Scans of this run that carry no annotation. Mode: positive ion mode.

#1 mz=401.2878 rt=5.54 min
401.288 100.00
399.306 27.93
399.208 6.33
399.073 4.71
383.340 5.19
383.145 3.90
376.997 3.90
368.008 3.73
341.166 5.52
340.106 4.71
299.087 5.36
285.232 4.87
271.207 3.90
254.055 4.38
251.185 3.90
250.800 5.52
242.158 5.19
203.043 4.54
189.158 4.22
148.039 4.38
119.090 4.71
84.079 4.38

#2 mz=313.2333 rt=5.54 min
313.236 52.00
311.253 6.96
294.230 6.23
283.895 4.27
265.907 3.17
253.099 3.17
247.210 2.81
204.137 2.81
177.024 3.66
172.071 3.54
170.021 3.30
166.058 3.54
165.128 2.81
149.060 100.00
149.034 2.93
135.090 3.54
128.062 3.05
127.109 2.93
123.043 4.39
109.101 6.71
105.033 8.42
95.089 2.81

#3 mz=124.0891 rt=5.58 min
124.087 100.00
113.963 6.12

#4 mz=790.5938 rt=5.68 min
790.599 100.00
788.690 22.22
778.287 20.51
741.183 18.80
661.783 20.51
602.309 23.93
570.823 25.63
465.354 23.93
415.294 23.07
378.252 20.51
367.209 20.51
349.260 22.22
347.209 18.80
339.287 19.65
281.974 25.63
254.925 22.22
227.971 26.49
209.093 24.78
189.106 18.80
184.074 64.94
175.128 52.15
117.090 88.87

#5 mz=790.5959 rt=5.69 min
790.586 100.00
782.911 17.09
764.755 19.65
661.460 17.09
640.093 21.36
637.353 18.80
584.409 19.65
580.766 24.78
580.333 20.51
556.176 17.94
548.062 21.36
524.774 19.65
520.108 23.93
467.204 20.51
392.879 19.65
366.981 16.24
349.264 26.49
266.040 22.22
234.887 20.51
233.176 23.93
215.171 25.63
184.046 20.51

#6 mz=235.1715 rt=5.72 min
235.170 100.00
228.962 5.70
220.134 6.18
219.016 5.22
217.025 5.70
214.089 8.79
207.180 3.80
188.066 6.89
181.093 8.07
181.013 7.84
179.102 12.35
177.013 4.51
176.973 4.51
172.051 7.13
158.059 7.60
147.001 5.46
74.932 4.04

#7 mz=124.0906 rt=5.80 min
124.087 100.00
113.958 2.70
84.045 4.89

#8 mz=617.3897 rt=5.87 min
617.390 100.00
558.028 31.45
540.008 87.35
477.988 42.36
475.994 40.19
457.985 29.69
413.974 30.57
393.973 27.08
353.953 27.08
351.957 27.95
331.957 55.47
329.956 39.75
290.927 26.64
288.924 31.88
287.948 32.74
274.931 32.32
265.945 35.82
247.937 44.97
246.922 27.08
245.937 44.97
243.942 41.92
212.915 28.39

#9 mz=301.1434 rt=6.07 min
301.142 100.00
299.252 6.88
299.168 3.36
299.123 3.68
282.286 4.64
270.283 4.16
270.138 3.84
268.209 4.32
252.060 4.48
247.897 7.52
243.286 3.36
229.009 4.48
206.026 3.52
195.014 5.12
188.974 3.04
181.163 2.88
165.121 6.24
145.101 3.84
145.022 3.52
135.118 2.88
97.102 3.04
83.086 3.52

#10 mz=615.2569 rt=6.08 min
605.898 5.03
598.026 5.03
511.671 5.80
502.670 5.22
477.956 5.42
426.273 6.57
415.320 6.00
354.792 8.70
338.112 24.95
337.106 100.00
334.970 6.19
331.952 4.45
329.078 4.84
316.945 6.19
301.138 8.90
294.003 4.45
276.122 5.22
233.765 6.77
177.037 4.84
142.090 4.25
140.067 4.64
118.044 4.84

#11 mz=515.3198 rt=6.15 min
515.318 100.00
512.266 8.65
512.089 6.75
501.333 5.06
499.030 6.54
481.309 6.33
476.316 6.12
459.252 53.37
451.375 8.23
442.687 5.70
389.200 5.27
374.216 11.18
370.314 6.96
369.230 5.91
332.963 5.06
327.222 5.27
322.045 6.12
275.258 5.06
221.016 5.06
216.950 5.91
149.056 5.70
104.107 25.32

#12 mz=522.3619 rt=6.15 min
522.359 25.90
520.351 8.64
520.319 7.85
520.275 5.49
519.329 13.18
494.268 5.02
486.162 4.39
463.210 5.18
460.233 6.59
357.234 4.71
341.312 4.71
339.293 8.64
335.137 5.49
231.125 5.02
229.125 5.97
184.109 4.39
184.072 100.00
184.045 4.08
161.996 4.39
160.118 4.39
125.002 11.61
104.098 4.39

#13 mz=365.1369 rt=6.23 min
365.137 100.00
363.343 2.28
348.895 2.15
346.926 2.66
337.205 2.40
334.972 2.66
334.079 2.15
324.003 2.78
321.131 2.40
309.239 2.40
296.870 3.03
282.996 2.91
277.998 2.53
256.989 2.91
253.042 2.53
247.079 2.78
234.959 3.67
81.073 2.28

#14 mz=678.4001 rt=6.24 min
678.393 5.69
668.404 5.69
659.344 5.69
631.385 5.26
539.463 6.74
538.509 10.95
502.243 5.69
417.735 8.84
366.296 5.05
365.139 36.62
365.092 14.32
364.285 10.11
361.178 5.90
355.117 5.05
339.120 6.74
338.111 45.48
337.107 100.00
301.082 5.26
290.130 5.47
200.958 5.05
184.075 16.00
125.002 5.69

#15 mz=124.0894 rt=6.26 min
124.086 100.00
115.964 3.21
114.960 1.82
94.084 2.35

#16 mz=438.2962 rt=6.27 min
420.270 12.69
382.733 11.64
380.339 17.99
380.300 11.64
378.682 14.82
359.210 10.58
357.365 12.17
349.139 12.17
328.381 15.34
300.262 23.80
286.311 10.58
285.336 21.16
285.049 11.64
284.300 22.21
276.197 12.17
275.083 11.64
267.266 19.05
266.284 100.00
221.223 11.11
137.977 13.23
113.069 16.93
97.101 10.58

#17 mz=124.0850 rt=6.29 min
124.088 100.00
107.068 3.23
101.986 2.61
84.057 2.40
83.060 12.41

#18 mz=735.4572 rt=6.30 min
735.458 100.00
733.576 9.48
733.505 12.23
732.535 16.21
732.455 7.95
717.013 9.17
689.441 36.69
618.938 9.17
544.954 8.26
470.233 10.40
438.300 7.95
421.242 11.62
382.246 7.95
357.228 13.45
337.109 8.87
296.904 9.17
287.052 8.26
184.076 9.48
181.157 8.26
169.066 7.65
161.136 8.26
87.044 13.45

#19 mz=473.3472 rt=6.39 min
473.347 100.00
471.309 8.49
465.353 7.55
462.887 7.55
455.246 7.23
433.238 9.75
410.128 8.18
370.666 8.18
362.234 6.60
345.238 10.06
329.294 9.44
299.263 14.15
289.029 8.49
255.214 7.86
223.135 7.86
216.139 6.60
177.058 9.75
152.063 7.86
140.082 9.12
120.965 6.92
117.088 8.18
91.066 8.81

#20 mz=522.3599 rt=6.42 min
522.358 100.00
520.354 1.50
520.020 1.50
519.335 2.46
508.314 1.54
505.346 1.74
504.345 4.97
421.240 1.54
413.775 1.54
363.142 1.54
361.943 1.50
341.312 3.43
339.293 4.10
186.085 2.08
185.076 4.64
184.074 61.38
125.002 4.73
109.102 1.40
105.112 2.85
104.106 17.48
86.097 2.32
77.933 1.35

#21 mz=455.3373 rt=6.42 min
455.339 100.00
453.296 11.35
437.297 7.80
435.005 8.28
392.347 5.67
387.903 6.38
314.274 15.37
313.309 7.33
313.272 25.29
307.157 5.44
297.066 5.44
293.194 8.75
285.250 9.93
282.274 12.77
277.211 5.67
247.260 7.56
239.206 6.38
228.812 6.85
184.970 8.51
173.019 5.67
140.069 13.95
115.038 8.51

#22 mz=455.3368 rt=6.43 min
455.339 100.00
453.334 3.98
453.209 4.24
452.299 3.71
436.283 6.90
435.414 3.58
426.319 3.98
393.240 6.10
378.990 3.98
378.822 3.98
373.304 3.58
314.274 6.37
313.271 31.84
291.202 3.71
272.233 3.58
218.050 4.51
215.020 4.51
161.974 4.51
140.068 3.71
139.076 3.58
137.063 6.23
123.117 3.98

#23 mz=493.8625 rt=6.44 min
492.271 8.71
478.308 8.39
395.232 8.39
375.254 10.97
355.291 8.06
353.997 9.36
346.069 10.64
313.270 16.77
259.113 7.74
233.181 8.39
200.969 11.94
199.040 8.71
197.015 7.42
188.095 8.39
186.122 10.32
184.074 100.00
167.974 7.10
124.999 29.35
104.992 8.39
104.105 18.07
99.078 9.68
86.096 9.03

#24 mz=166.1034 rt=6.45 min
151.010 8.70
150.060 6.09
148.084 7.25
143.993 4.93
134.017 6.67
125.091 6.38
125.071 4.93
124.087 100.00
123.092 4.64
108.063 7.83
107.061 10.73
84.957 4.93

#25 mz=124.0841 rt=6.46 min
124.087 100.00
100.946 1.87
84.051 2.27
83.062 2.37
82.060 2.07

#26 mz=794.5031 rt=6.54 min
794.499 29.00
790.599 6.12
771.274 6.30
748.494 7.03
747.499 9.73
701.474 4.86
599.274 5.76
538.520 16.93
437.212 4.86
341.263 5.40
339.257 16.76
338.109 18.74
337.382 5.76
337.105 100.00
313.264 6.49
313.191 5.58
262.192 5.04
239.093 4.86
235.173 4.86
186.140 6.12
184.071 5.22
169.035 6.85

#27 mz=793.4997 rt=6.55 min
793.491 100.00
791.573 7.20
790.593 6.23
789.544 8.15
779.799 6.71
757.037 6.48
747.499 11.75
538.524 13.90
527.307 5.76
524.902 6.23
491.191 8.63
448.211 5.76
356.122 5.76
339.254 6.00
338.114 11.27
337.106 81.79
336.990 6.00
279.885 5.76
254.286 5.76
250.213 7.43
215.023 5.76
197.085 6.23

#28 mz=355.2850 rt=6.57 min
355.283 100.00
353.284 6.39
353.193 10.71
353.169 4.32
338.341 3.45
332.292 5.01
331.310 9.33
288.917 5.87
278.287 4.49
252.082 5.35
247.995 5.18
239.163 4.32
223.051 5.53
221.040 3.80
220.970 4.14
211.046 3.80
147.188 3.80
133.103 4.66
121.099 4.14
119.083 3.45
86.098 3.80
77.003 3.45

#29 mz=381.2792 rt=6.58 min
381.281 100.00
373.216 3.49
366.346 2.99
345.250 4.82
338.224 3.16
333.070 4.98
303.050 2.82
284.762 3.66
279.160 5.48
270.110 4.15
261.053 3.82
243.104 2.66
215.138 2.99
207.056 3.99
201.163 2.82
201.101 3.99
191.177 6.65
189.120 3.99
185.956 3.66
174.871 2.66
111.085 4.82
91.075 3.99

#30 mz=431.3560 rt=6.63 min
431.356 100.00
429.279 8.04
366.292 9.38
339.999 6.97
283.059 7.51
262.068 7.51
245.075 7.24
231.124 7.51
231.028 6.97
226.955 12.87
221.125 17.16
205.131 8.04
204.109 6.97
203.187 8.31
191.109 24.94
165.099 13.67
151.077 59.52
151.047 8.58
150.943 10.72
118.077 6.97
111.115 8.58
100.116 7.51

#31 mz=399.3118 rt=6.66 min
399.310 100.00
397.287 4.96
397.196 2.80
363.834 4.07
362.215 3.69
353.237 3.05
347.236 2.67
337.199 2.80
333.706 2.93
315.018 4.20
312.118 4.96
310.320 3.82
243.943 3.94
243.106 4.96
237.104 3.18
232.919 2.93
215.112 2.93
181.075 2.55
167.086 4.07
161.144 3.94
154.926 2.67
85.031 4.32

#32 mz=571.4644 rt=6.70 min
571.458 33.18
569.268 14.65
568.580 12.07
553.444 22.41
531.127 13.79
511.290 12.93
508.274 12.50
372.231 25.00
371.230 100.00
327.260 15.52
327.201 15.95
313.278 46.99
270.887 12.07
265.162 12.07
178.114 11.64
177.116 16.82
133.090 24.14
128.956 21.56
117.095 18.96
89.061 21.99
87.048 16.38
83.093 17.25

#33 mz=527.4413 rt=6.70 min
525.848 29.00
525.360 38.96
524.384 14.28
508.289 12.55
470.099 21.22
397.286 13.85
390.014 16.46
381.275 17.32
353.326 17.75
343.312 12.55
341.300 22.95
328.215 30.74
327.201 100.00
283.176 16.46
240.161 13.85
239.156 12.55
198.972 13.42
177.118 33.76
155.019 16.02
133.085 67.97
89.062 52.39
88.039 22.51

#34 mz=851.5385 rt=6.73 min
851.547 100.00
849.512 6.25
848.600 15.15
847.582 9.86
805.528 17.07
796.620 6.49
793.153 6.01
750.083 6.97
742.580 6.49
435.177 6.25
432.221 6.49
408.063 6.01
396.205 7.69
387.007 6.97
379.281 6.97
378.271 13.94
377.268 20.19
216.925 7.69
198.137 6.01
198.051 5.77
173.094 6.73
87.044 15.87

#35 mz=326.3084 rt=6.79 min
326.307 100.00
309.281 16.02
308.294 7.87
307.264 6.18
281.245 5.62
270.280 7.87
225.001 5.90
224.085 9.27
216.061 7.87
209.121 6.74
197.078 8.99
191.028 5.90
163.072 7.59
141.095 8.43
127.038 9.83
123.117 12.08
123.044 8.15
97.098 13.77
85.101 6.18
83.087 8.15
82.936 7.87
81.070 6.18

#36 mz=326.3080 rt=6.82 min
326.307 100.00
324.325 2.06
324.146 3.35
309.694 2.06
309.274 3.35
265.224 3.22
262.078 2.96
261.188 3.48
247.246 2.58
239.091 3.99
197.075 2.06
186.977 3.09
175.085 3.74
174.992 3.35
121.100 3.99
109.080 2.19
107.086 2.32
97.063 3.99
83.088 4.51

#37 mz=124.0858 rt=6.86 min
124.087 100.00
107.064 1.13

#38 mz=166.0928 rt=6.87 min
151.011 5.22
149.990 5.48
148.090 9.14
143.997 14.88
138.113 4.18
125.098 11.23
125.071 5.48
124.088 100.00
107.061 5.48
84.962 5.74
83.061 6.53

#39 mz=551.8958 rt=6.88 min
477.279 34.03
476.836 30.86
476.174 28.74
408.316 31.91
381.298 31.91
361.886 27.66
348.147 29.79
342.335 45.75
331.229 46.80
330.968 25.54
313.277 35.11
303.183 32.98
291.205 31.91
224.977 25.54
221.167 27.66
215.755 26.59
215.149 30.86
186.127 100.00
177.124 28.74
169.064 25.54
142.120 32.98
81.036 36.18

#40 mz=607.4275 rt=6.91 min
595.281 6.75
573.373 11.35
567.002 7.06
556.338 8.28
505.136 6.75
487.296 6.44
431.390 33.45
418.194 7.67
403.141 6.44
359.251 6.13
340.351 9.20
337.105 11.04
304.052 8.28
253.941 10.74
242.114 6.75
226.949 6.75
216.119 10.13
185.137 7.36
167.182 7.06
166.098 27.29
165.091 100.00
153.084 9.20

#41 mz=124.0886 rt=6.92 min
124.087 100.00
121.866 0.82
117.960 1.43
115.965 0.82
109.075 1.23
83.060 2.10
83.047 1.02
82.058 1.79

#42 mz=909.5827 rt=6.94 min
909.582 100.00
864.575 10.93
863.602 10.93
800.466 6.15
788.472 5.69
781.569 6.38
779.593 7.06
747.909 6.15
688.131 6.60
628.150 5.47
598.301 5.47
555.319 7.97
467.311 5.47
421.265 5.92
412.938 5.69
337.145 7.06
296.167 6.15
204.095 6.38
184.086 8.65
183.151 6.15
175.135 6.60
87.046 10.93

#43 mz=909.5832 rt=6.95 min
909.589 100.00
907.626 8.50
905.632 8.01
865.581 8.01
863.574 16.26
805.541 15.30
786.433 7.28
709.102 8.25
656.164 7.28
605.319 6.07
583.020 6.07
580.300 7.04
487.215 6.07
316.099 7.53
263.965 9.22
255.154 5.83
226.962 8.98
181.080 7.77
177.046 8.01
162.108 6.79
88.046 7.53
87.040 12.87

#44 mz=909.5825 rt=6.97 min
909.581 100.00
906.623 7.50
905.609 6.79
864.582 7.14
863.599 9.47
863.556 5.00
851.564 4.46
851.114 5.89
805.550 5.18
640.790 4.28
537.105 4.46
519.279 4.82
423.913 4.28
411.210 4.28
361.890 5.18
265.032 5.36
261.186 5.54
226.116 4.46
171.009 4.28
148.012 5.71
142.031 4.64
87.045 11.79

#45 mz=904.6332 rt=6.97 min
894.839 33.81
805.567 29.59
785.833 33.81
744.364 38.04
519.271 61.99
501.295 28.18
495.228 33.81
486.074 35.23
479.282 33.81
464.226 30.99
393.159 38.04
325.031 28.18
254.152 45.07
218.046 28.18
205.139 28.18
204.128 42.25
173.988 29.59
155.989 33.81
148.009 32.42
147.083 67.62
140.065 35.23
87.043 100.00

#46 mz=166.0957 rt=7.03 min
166.097 100.00
149.076 6.02
148.084 5.01
143.998 4.01
125.079 7.77
124.088 83.45
122.073 5.01
84.046 16.04

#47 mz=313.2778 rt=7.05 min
313.276 5.94
311.241 7.79
295.239 5.94
268.158 4.71
257.062 3.49
254.151 5.12
247.044 3.49
230.121 4.51
223.063 3.49
182.198 4.30
177.052 3.69
170.039 4.51
162.099 5.12
149.061 100.00
148.890 3.69
132.067 4.71
105.035 16.60
101.062 6.97

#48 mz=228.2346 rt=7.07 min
228.232 100.00
211.081 5.04
210.220 8.61
186.077 5.94
181.948 5.04
175.115 7.42
159.967 11.27
158.959 7.42
125.029 6.82
112.110 11.87
83.085 8.01

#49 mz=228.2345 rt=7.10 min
228.234 100.00
212.092 7.01
205.020 7.01
189.116 10.36
187.114 7.62
186.102 5.79
173.087 5.49
170.982 7.01
169.091 5.18
153.959 6.71
151.022 6.10
133.079 7.93
90.977 7.62
83.086 10.97
77.033 7.93

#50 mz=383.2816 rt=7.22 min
383.277 100.00
381.235 6.09
324.044 7.24
314.895 5.80
304.668 5.51
302.167 6.96
299.157 6.96
295.146 5.51
293.142 7.24
275.052 5.80
245.221 8.12
217.086 5.80
184.073 5.22
181.085 6.67
147.999 7.82
129.051 5.51
104.010 5.51

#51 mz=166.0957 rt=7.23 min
166.099 100.00
148.085 8.07
131.051 4.51
125.094 6.18
125.075 5.46
124.088 73.88
120.090 6.18
111.090 5.70

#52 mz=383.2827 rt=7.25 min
383.282 100.00
381.333 5.73
381.306 4.69
381.197 21.88
381.131 15.88
363.337 5.21
345.174 4.95
277.161 5.99
255.120 4.69
239.131 4.69
217.041 6.25
195.105 7.03
181.090 4.17
167.107 4.69
159.006 7.55
151.075 5.47
144.097 5.21
135.120 4.95
127.111 6.51
84.082 5.47
80.950 4.95

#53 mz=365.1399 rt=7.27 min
365.139 100.00
363.175 4.50
342.045 4.71
340.113 3.85
328.230 7.28
309.139 11.35
302.969 3.64
263.113 5.14
246.287 5.57
241.119 4.50
239.177 3.85
203.070 5.14
181.082 3.43
141.068 3.85
136.929 5.14
135.121 5.35
114.005 6.43
97.066 5.57
89.061 7.07

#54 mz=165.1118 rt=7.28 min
165.114 46.92
148.084 11.66
127.098 9.81
125.092 8.89
125.074 27.29
124.089 100.00
123.090 5.83
83.062 9.51

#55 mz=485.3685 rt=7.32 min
485.367 100.00
483.244 11.68
482.323 8.08
482.283 9.28
482.250 10.18
469.342 8.98
466.259 8.39
355.313 7.78
313.287 12.27
309.116 7.78
300.273 8.69
299.262 8.39
279.117 7.78
227.053 7.48
216.926 8.08
201.228 10.18
182.031 9.58
156.068 10.78
135.120 9.88
133.091 9.58
111.119 12.88
83.081 9.28

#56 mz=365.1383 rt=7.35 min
365.141 100.00
363.134 4.70
329.311 2.96
287.185 4.01
287.064 3.14
226.973 5.92
209.135 5.23
158.962 3.83
149.025 3.83
139.051 3.31
129.075 3.31
123.043 3.14
97.066 4.01

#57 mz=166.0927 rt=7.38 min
150.067 10.71
126.086 7.35
125.093 6.09
124.088 100.00
121.039 5.46
81.044 5.67

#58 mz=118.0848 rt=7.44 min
118.087 100.00
94.928 5.45

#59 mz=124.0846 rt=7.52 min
124.088 100.00
107.063 1.47
84.957 1.13
83.061 0.98
82.068 1.37

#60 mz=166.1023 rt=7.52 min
166.099 100.00
151.015 5.44
148.087 8.33
125.086 13.05
124.088 61.96
123.095 3.26
123.016 3.81
111.060 6.88
107.064 7.07

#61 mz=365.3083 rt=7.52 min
365.313 100.00
363.303 22.43
363.248 35.50
349.163 15.88
345.301 20.56
335.252 22.43
300.889 16.82
300.801 14.96
241.101 16.82
237.107 15.88
226.143 23.36
177.166 16.82
123.080 25.23
95.088 25.23
85.027 18.69

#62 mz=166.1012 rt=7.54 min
166.099 100.00
149.103 4.25
148.089 6.54
125.086 10.79
124.088 72.95
124.061 3.49
122.075 3.49
120.921 7.90
84.049 3.19

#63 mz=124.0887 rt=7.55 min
124.088 100.00
122.096 1.53
84.045 1.22
83.063 2.39

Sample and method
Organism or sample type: Homo sapiens
Acquired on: impact
Extract: ethanol-water (9:1)
Material: feces
Time: day 18
Clinical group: healthy
Method: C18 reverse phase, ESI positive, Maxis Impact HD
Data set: Malawi Legume Study
Tags: Stool, metabolomics
MassIVE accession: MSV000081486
